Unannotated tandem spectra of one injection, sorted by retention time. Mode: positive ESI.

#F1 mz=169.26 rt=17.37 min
92.17 9
109.92 26
140.80 18
160.83 2
169.08 100

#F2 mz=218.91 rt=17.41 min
118.90 3
120.07 90
120.95 2
173.93 17
190.09 5
190.96 100
203.02 23

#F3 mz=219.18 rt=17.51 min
120.09 100
144.83 3
145.99 2
160.75 2
162.81 2
173.94 12
190.26 10
190.98 70
192.04 2
199.96 3
201.03 4
203.07 71
204.15 4
218.99 6

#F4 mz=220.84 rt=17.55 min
73.10 6
84.67 4
86.64 3
98.44 3
104.55 11
119.90 9
121.07 14
128.86 26
135.10 5
136.17 9
137.00 6
147.39 2
157.17 3
161.69 4
172.85 47
178.83 4
184.96 7
186.21 5
190.15 3
190.84 3
191.83 10
192.91 9
196.54 10
201.81 8
202.76 100
203.98 65
205.23 15
206.15 13
217.99 8
218.90 2
221.08 10

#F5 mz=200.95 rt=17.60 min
100.98 3
110.91 20
127.11 3
127.73 5
128.76 100
146.77 22
152.50 2
165.16 2
182.89 27

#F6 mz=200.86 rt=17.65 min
82.97 3
101.03 5
110.78 15
128.78 100
146.71 24
164.97 5
172.93 3
176.59 3
181.95 4
182.90 46

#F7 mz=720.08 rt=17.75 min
416.46 4
524.19 39
552.33 4
557.13 12
567.33 6
569.97 9
587.55 20
588.56 29
589.27 5
633.48 8
635.11 27
676.10 7
679.37 12
682.66 21
689.14 15
695.37 9
701.54 100

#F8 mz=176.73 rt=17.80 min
89.98 9
109.13 3
129.58 10
130.25 3
134.99 24
136.11 21
137.28 8
144.90 21
146.84 9
148.02 42
149.17 14
158.24 6
158.98 100
160.94 7
164.45 7
165.77 6
170.72 17
176.85 63

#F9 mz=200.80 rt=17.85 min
82.99 4
100.79 3
109.77 2
110.91 16
127.64 3
128.73 100
146.85 15
158.86 4
164.89 3
172.77 5
176.38 9
182.10 7
182.86 30
190.66 2

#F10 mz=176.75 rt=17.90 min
82.15 5
118.02 9
121.17 18
130.37 3
133.00 4
136.06 11
147.95 13
149.03 7
149.87 8
153.48 3
155.69 2
158.31 15
159.01 100
161.47 7
165.73 4
176.83 45

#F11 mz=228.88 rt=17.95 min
100.93 4
111.04 5
128.09 3
128.89 43
140.03 3
140.89 19
145.24 2
145.98 2
146.79 73
167.79 4
182.99 2
186.91 7
192.38 3
193.10 20
199.86 4
200.95 3
209.99 13
210.94 100
214.82 3
229.13 9

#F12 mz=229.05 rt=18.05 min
82.98 8
101.01 6
111.05 4
128.80 55
140.96 15
143.06 2
145.44 3
146.09 3
146.81 65
184.21 3
193.01 19
201.62 3
209.97 14
210.92 100
229.08 10

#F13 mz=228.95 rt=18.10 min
70.95 2
82.89 3
100.83 4
110.65 3
128.27 4
128.92 37
140.75 7
146.75 42
169.32 2
183.04 4
186.67 2
192.99 12
201.12 2
209.75 6
210.87 100
228.95 7

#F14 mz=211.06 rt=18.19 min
69.02 6
70.02 28
85.87 16
112.85 5
113.88 3
118.98 3
126.79 8
138.07 5
150.07 3
154.97 13
166.04 10
167.17 2
168.72 2
181.97 11
183.04 100
192.83 10
194.10 25

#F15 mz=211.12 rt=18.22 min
69.96 23
85.95 10
93.82 3
110.43 3
119.22 3
126.94 2
138.00 6
146.69 2
154.90 15
164.18 2
165.98 8
183.02 100
192.99 15
194.05 23
195.11 3
210.94 3

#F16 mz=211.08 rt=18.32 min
67.64 3
70.04 31
81.02 3
84.82 2
86.04 20
94.12 4
100.99 2
108.92 3
118.71 4
120.77 4
126.73 9
127.40 4
128.83 6
137.37 4
138.07 9
140.88 8
147.05 6
150.93 4
154.69 12
165.96 5
169.27 7
174.86 6
179.15 3
182.08 10
183.07 100
184.07 8
191.87 4
193.01 43
194.16 36
195.14 6
211.19 25

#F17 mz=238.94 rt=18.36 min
93.01 2
109.78 3
119.63 3
179.15 7
194.30 3
196.82 3
207.07 2
208.97 4
210.46 3
211.14 100
213.00 2
215.02 3
220.09 4
221.02 16
224.81 7
239.21 9

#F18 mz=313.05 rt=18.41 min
130.44 14
132.09 20
140.02 10
141.29 19
144.83 30
153.07 30
168.16 28
169.05 28
174.33 14
195.08 44
196.76 11
210.81 16
212.98 30
225.04 11
228.14 15
229.16 13
240.93 12
254.26 13
268.15 33
268.94 22
270.38 21
279.84 13
282.75 37
283.95 35
284.75 81
285.61 25
288.72 23
289.78 19
294.01 52
294.96 100
296.10 30
297.01 21
298.37 22
300.76 11
303.12 15
313.15 38

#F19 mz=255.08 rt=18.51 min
159.88 1
168.53 2
169.15 35
169.94 2
170.58 1
181.59 2
183.18 1
184.71 1
209.14 6
218.99 2
235.20 1
237.02 5
255.19 100

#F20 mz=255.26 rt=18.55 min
168.33 2
169.15 32
170.10 2
182.14 4
196.89 1
209.15 5
227.94 2
236.19 1
237.37 4
238.16 1
255.11 100

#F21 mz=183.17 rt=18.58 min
86.15 2
107.10 1
127.16 1
135.62 2
159.77 1
164.85 1
183.17 100

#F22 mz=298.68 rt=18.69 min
110.12 12
126.03 35
144.75 12
160.54 14
169.21 17
172.00 17
180.18 14
185.04 27
194.04 10
212.11 23
227.43 17
228.09 20
229.17 36
238.09 25
238.78 10
240.16 19
242.94 32
246.55 13
251.99 23
253.51 60
255.05 31
255.98 18
261.35 29
264.63 20
267.35 74
269.91 100
270.64 22
271.34 23
272.38 22
274.78 25
280.03 53
281.06 90
284.13 14
285.06 15
293.67 15
295.58 13

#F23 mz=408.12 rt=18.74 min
121.21 17
144.79 15
177.06 21
187.91 27
203.05 14
207.43 24
208.36 13
212.97 14
218.29 33
230.60 16
232.02 48
265.66 17
290.85 28
293.08 13
308.55 17
309.30 15
316.32 19
319.16 33
327.16 20
333.06 19
334.74 22
347.59 18
350.72 44
351.91 30
364.14 39
371.94 12
376.20 28
378.84 17
380.15 66
383.97 17
385.77 23
387.16 14
389.02 48
389.88 100
391.16 41
408.13 12

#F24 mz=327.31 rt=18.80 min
136.80 7
148.97 14
192.99 8
197.71 16
199.19 29
202.15 11
208.17 8
228.10 8
232.62 22
234.90 16
241.11 12
248.91 40
253.23 22
253.89 6
257.41 13
260.84 8
265.95 9
267.17 9
268.23 6
272.52 22
282.14 100
285.55 29
290.23 6
291.93 10
295.93 7
298.37 31
299.26 17
300.01 71
303.40 10
308.29 25
309.05 67
310.13 55
311.25 39
313.06 7
316.36 19
327.41 28

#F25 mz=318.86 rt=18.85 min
135.89 10
137.04 24
147.02 37
150.17 11
168.68 21
185.02 29
189.95 21
190.90 36
197.49 20
203.54 21
205.45 33
206.98 31
217.90 54
222.03 10
246.75 21
249.82 10
253.87 29
258.78 10
261.29 16
263.68 18
271.99 18
273.08 22
274.12 18
283.25 41
287.11 13
289.71 100
290.87 56
297.72 10
300.00 54
301.09 91
302.56 17
305.15 14
308.65 15
311.95 12
313.85 22
318.80 43

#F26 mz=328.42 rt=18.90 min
112.75 3
117.74 5
136.06 3
174.91 7
185.13 4
194.08 2
253.97 4
255.99 3
261.77 7
268.95 4
273.63 3
282.09 72
283.16 8
286.07 2
289.91 2
291.57 6
297.41 4
299.19 2
300.04 100
301.19 14
301.90 3
302.67 2
309.09 8
310.08 57
314.29 5
315.79 6
317.37 5
318.95 3
328.06 5

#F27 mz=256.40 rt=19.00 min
93.35 12
106.77 18
120.20 17
135.81 7
137.14 10
148.93 10
153.79 5
157.17 5
168.80 15
171.38 11
172.97 17
183.25 6
187.82 12
188.57 11
195.99 15
197.02 25
199.21 14
201.10 23
209.60 18
210.69 6
212.07 5
212.87 11
214.09 18
214.91 22
223.75 22
228.08 61
232.68 24
233.39 12
236.87 8
237.84 46
238.99 68
242.17 5
246.21 22
250.01 25
253.15 36
256.20 100

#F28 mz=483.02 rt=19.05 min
155.18 13
188.07 19
222.12 22
238.19 9
239.74 21
246.00 12
278.15 16
283.44 14
285.18 61
304.10 13
306.98 15
321.24 26
335.95 16
337.83 10
342.62 21
345.11 25
350.85 23
361.33 10
370.62 11
379.76 19
384.13 24
399.92 11
411.60 43
414.74 32
419.19 28
422.02 17
424.78 39
426.80 36
436.87 26
440.21 50
442.29 7
454.02 35
455.01 30
456.11 33
463.97 100
482.68 50

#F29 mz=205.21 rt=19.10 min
106.89 31
109.75 4
119.87 34
122.92 36
131.98 14
134.09 43
136.15 48
138.52 23
146.03 11
148.34 73
149.16 100
160.22 20
160.97 7
162.87 31
175.02 26
176.16 22
177.01 88
177.79 8
182.84 9
186.21 6
187.02 46
187.86 47
188.96 45
190.25 25
205.02 90

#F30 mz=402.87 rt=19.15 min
218.53 8
231.04 29
234.99 37
235.92 7
247.92 11
254.33 8
260.25 10
269.89 6
273.97 6
275.16 41
281.92 8
285.26 14
291.55 17
296.21 20
312.97 20
314.78 14
322.83 22
323.65 13
330.94 27
334.41 30
340.09 10
341.41 19
342.90 22
344.08 86
348.14 33
355.23 24
356.31 19
361.17 28
373.83 17
375.59 7
378.41 6
382.79 7
384.09 100
385.18 99
391.62 16
403.06 19

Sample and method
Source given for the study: lichen-associated bacterial communities
Acquired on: Ion trap LC/MS Thermo
Preparation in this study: Bacterial extracts analysed by LC-MS on a Thermo ion trap instrument in positive ionisation mode.
Run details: method: positive mode, ion trap LC-MS
Dataset: lichen-associated bacterial communities extracts positive mode
Accession: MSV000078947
